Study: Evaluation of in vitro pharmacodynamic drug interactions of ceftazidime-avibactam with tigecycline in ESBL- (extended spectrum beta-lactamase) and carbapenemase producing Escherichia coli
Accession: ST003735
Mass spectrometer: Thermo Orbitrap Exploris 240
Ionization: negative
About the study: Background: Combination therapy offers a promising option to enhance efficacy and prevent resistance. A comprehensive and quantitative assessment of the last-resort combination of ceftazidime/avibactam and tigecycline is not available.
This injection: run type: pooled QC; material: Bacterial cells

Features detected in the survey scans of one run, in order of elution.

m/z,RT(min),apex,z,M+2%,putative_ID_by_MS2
164.0718,4.92,4.1e6,1,1,C9H11NO2 [M-H]-
60.0173,4.92,2.9e6,-,-,
60.0172,4.95,2.8e6,-,-,
164.0719,4.96,4.3e6,1,1,C9H11NO2 [M-H]-
170.0919,4.97,4.7e7,1,-,
61.9884,4.97,6.9e6,-,-,
137.1046,4.97,3.5e6,-,-,
146.9660,4.97,2.6e6,-,-,
60.0173,4.99,2.8e6,-,-,
60.0172,5.01,3.0e6,-,-,
137.1046,5.06,7.9e6,1,-,
130.0874,5.09,2.7e6,-,-,
137.1045,5.11,1.1e7,1,-,
130.0874,5.13,3.6e6,-,-,
60.0172,5.15,2.8e6,1,-,
61.9884,5.18,5.9e6,-,-,
61.9884,5.21,6.0e6,-,-,
60.0172,5.21,2.8e6,-,-,
137.1046,5.23,2.2e7,1,-,
130.0874,5.24,5.9e6,1,-,
61.9884,5.24,5.7e6,-,-,
146.9660,5.24,2.4e6,-,-,
137.1045,5.25,2.1e7,1,-,
61.9884,5.26,5.8e6,-,-,
60.0172,5.26,2.8e6,-,-,
61.9884,5.35,4.9e6,-,-,
60.0172,5.38,2.7e6,1,-,
61.9884,5.42,4.8e6,-,-,
60.0173,5.46,2.6e6,-,-,
61.9884,5.51,4.9e6,-,-,
60.0172,5.54,2.8e6,-,-,
61.9884,5.55,5.2e6,-,-,
137.1046,5.57,1.5e7,1,-,
60.0173,5.60,2.7e6,1,-,
61.9884,5.62,6.3e6,-,-,
130.0874,5.62,2.4e6,-,-,
60.0172,5.66,2.8e6,1,-,
137.1046,5.67,2.0e7,1,-,
130.0874,5.68,2.9e6,-,-,
61.9884,5.70,5.7e6,-,-,
146.9660,5.73,2.6e6,-,-,
61.9884,5.76,6.3e6,-,-,
61.9884,5.78,6.0e6,-,-,
60.0173,5.78,2.6e6,1,-,
61.9884,5.80,5.6e6,-,-,
60.0172,5.80,2.6e6,1,-,
60.0172,5.82,2.5e6,-,-,
60.0172,5.87,2.7e6,1,-,
61.9884,5.96,2.9e6,-,-,
61.9884,5.97,2.7e6,-,-,
60.0172,6.01,2.7e6,-,-,
61.9884,6.04,4.0e6,-,-,
61.9884,6.06,4.4e6,-,-,
60.0173,6.06,2.5e6,1,-,
61.9884,6.09,5.4e6,-,-,
61.9884,6.15,6.0e6,-,-,
154.0577,6.15,5.0e6,-,-,
214.7832,6.15,2.7e6,1,86,
61.9884,6.17,5.4e6,-,-,
146.9660,6.21,2.9e6,-,-,
60.0172,6.21,2.8e6,-,-,
61.9884,6.24,7.3e6,-,-,
146.9660,6.24,3.3e6,-,-,
154.0576,6.26,1.1e7,-,-,
60.0172,6.27,2.8e6,-,-,
61.9884,6.28,7.0e6,-,-,
218.1034,6.29,4.8e6,1,1,pantothenic acid; C9H17NO5 [M-H]-
60.0173,6.30,2.8e6,-,-,
61.9884,6.32,7.1e6,-,-,
60.0172,6.32,2.8e6,-,-,
168.8363,6.33,2.9e6,-,-,
60.0173,6.34,2.7e6,1,-,
60.0173,6.37,2.6e6,1,-,
61.9884,6.39,4.5e6,-,-,
60.0172,6.39,2.7e6,-,-,
60.0173,6.41,2.5e6,-,-,
170.8333,6.44,6.2e6,1,49,
168.8363,6.44,4.1e6,-,-,
61.9884,6.48,4.2e6,-,-,
60.0172,6.48,2.7e6,1,-,
60.0173,6.52,2.7e6,-,-,
60.0172,6.54,2.7e6,-,-,
61.9884,6.58,4.1e6,-,-,
60.0173,6.58,2.6e6,1,-,
61.9884,6.61,4.3e6,-,-,
60.0172,6.62,2.6e6,-,-,
60.0173,6.65,2.6e6,-,-,
61.9884,6.67,4.3e6,-,-,
60.0172,6.69,2.7e6,-,-,
61.9884,6.71,5.1e6,-,-,
121.0885,6.79,5.7e6,1,-,
121.0886,6.82,8.4e6,1,-,
60.0173,6.82,2.6e6,-,-,
165.0194,6.83,3.2e6,1,1,C8H5O4-
60.0172,6.84,2.6e6,-,-,
61.9884,6.85,5.0e6,-,-,
60.0174,6.86,2.4e6,-,-,
61.9884,6.87,5.3e6,-,-,
60.0173,6.88,2.4e6,-,-,
121.0885,6.90,1.3e7,-,-,
61.9884,6.91,5.4e6,-,-,
116.0718,6.91,3.5e6,1,1,
60.0172,6.91,2.7e6,1,-,
61.9884,6.93,5.1e6,-,-,
60.0173,7.06,2.6e6,-,-,
61.9884,7.09,5.3e6,-,-,
60.0172,7.09,2.7e6,-,-,
119.0729,7.10,2.9e6,-,-,
141.0170,7.10,2.5e6,-,-,
168.8364,7.12,3.8e6,-,-,
61.9884,7.15,6.2e6,-,-,
60.0172,7.15,2.7e6,-,-,
114.0561,7.18,2.4e6,-,-,C5H8NO2-
170.8334,7.19,7.6e6,-,-,
61.9884,7.19,6.3e6,-,-,
168.8364,7.19,4.9e6,-,-,
119.0729,7.19,4.2e6,-,-,
141.0170,7.20,2.6e6,1,-,
201.0256,7.20,2.4e6,1,13,
61.9884,7.22,6.3e6,-,-,
114.0561,7.23,2.6e6,1,-,C5H8NO2-
170.8334,7.24,1.1e7,-,-,
60.0173,7.25,2.7e6,-,-,
197.8080,7.27,3.7e6,1,45,
170.8334,7.28,2.2e7,1,56,
168.8364,7.30,1.4e7,-,-,
61.9884,7.30,5.7e6,-,-,
174.8292,7.30,4.1e6,-,-,
155.9113,7.30,2.4e6,-,-,
163.8404,7.31,7.3e6,-,-,
165.8375,7.31,7.1e6,-,-,
60.0172,7.31,2.8e6,-,-,
162.8425,7.32,4.6e6,-,-,
160.8422,7.32,4.3e6,-,-,
164.8397,7.32,3.9e6,-,-,
155.9113,7.33,5.1e6,1,75,
182.9301,7.33,3.4e6,1,41,
128.8923,7.34,2.9e6,1,107,
186.0868,7.50,1.2e7,-,-,
170.8333,7.50,6.8e6,1,-,
128.0354,7.51,5.4e6,-,-,C5H6NO3-
160.8424,7.52,2.5e6,-,-,
186.0868,7.53,1.5e7,1,1,
61.9884,7.55,5.5e6,-,-,
117.0194,7.55,3.4e6,1,-,
128.0354,7.56,6.4e6,1,1,C5H6NO3-
170.8333,7.61,6.7e6,1,7,
61.9884,7.61,5.4e6,-,-,
208.9347,7.62,2.8e6,-,-,
61.9884,7.65,5.4e6,-,-,
170.8333,7.67,1.0e7,1,-,
168.8364,7.67,6.4e6,-,-,
182.9302,7.69,8.5e6,1,42,
155.9113,7.69,5.7e6,1,85,
209.9491,7.69,4.2e6,1,13,
160.8422,7.69,4.0e6,-,-,
162.8393,7.69,4.0e6,-,-,
61.9884,7.80,4.0e6,-,-,
117.0194,7.84,9.9e6,-,-,
61.9884,7.84,8.0e6,-,-,
117.0194,7.86,1.2e7,1,1,
61.9884,7.86,7.9e6,-,-,
128.0354,7.86,3.2e6,1,-,C5H6NO3-
61.9884,7.90,7.7e6,-,-,
155.9113,7.95,3.2e6,-,-,
165.8374,7.98,2.6e6,-,-,
163.8404,7.98,2.6e6,-,-,
182.9301,7.99,1.2e7,1,47,
155.9113,7.99,6.1e6,1,87,
209.9491,8.00,1.4e7,1,13,
170.8334,8.00,7.0e6,-,-,
168.8364,8.00,4.4e6,-,-,
172.8302,8.00,3.8e6,1,36,
197.8080,8.01,3.1e6,1,-,
117.0194,8.04,3.2e6,-,-,
132.9465,8.07,2.9e6,1,33,
156.9909,8.10,7.4e7,1,8,
352.9452,8.10,1.3e7,1,19,
450.9221,8.10,8.3e6,1,29,
142.9753,8.10,3.9e6,1,7,
254.9679,8.10,3.8e6,1,14,
548.8987,8.10,3.5e6,1,33,
60.0172,8.11,3.2e6,-,-,
141.0170,8.15,3.3e6,-,-,
141.0170,8.22,4.0e6,-,-,
141.0170,8.27,3.9e6,-,-,
60.0173,8.27,2.5e6,1,-,
60.0172,8.30,2.6e6,1,-,
141.0170,8.37,3.8e6,-,-,
61.9884,8.38,2.5e6,-,-,
60.0172,8.40,2.4e6,1,-,
61.9884,8.42,2.7e6,-,-,
61.9884,8.54,3.3e6,-,-,
60.0172,8.67,2.4e6,-,-,
61.9884,8.69,3.8e6,-,-,
61.9884,8.74,3.8e6,-,-,
141.0172,8.75,3.1e6,-,-,
146.9660,8.77,2.5e6,-,-,
141.0169,8.81,2.1e8,-,-,
127.0013,8.83,1.2e7,1,1,
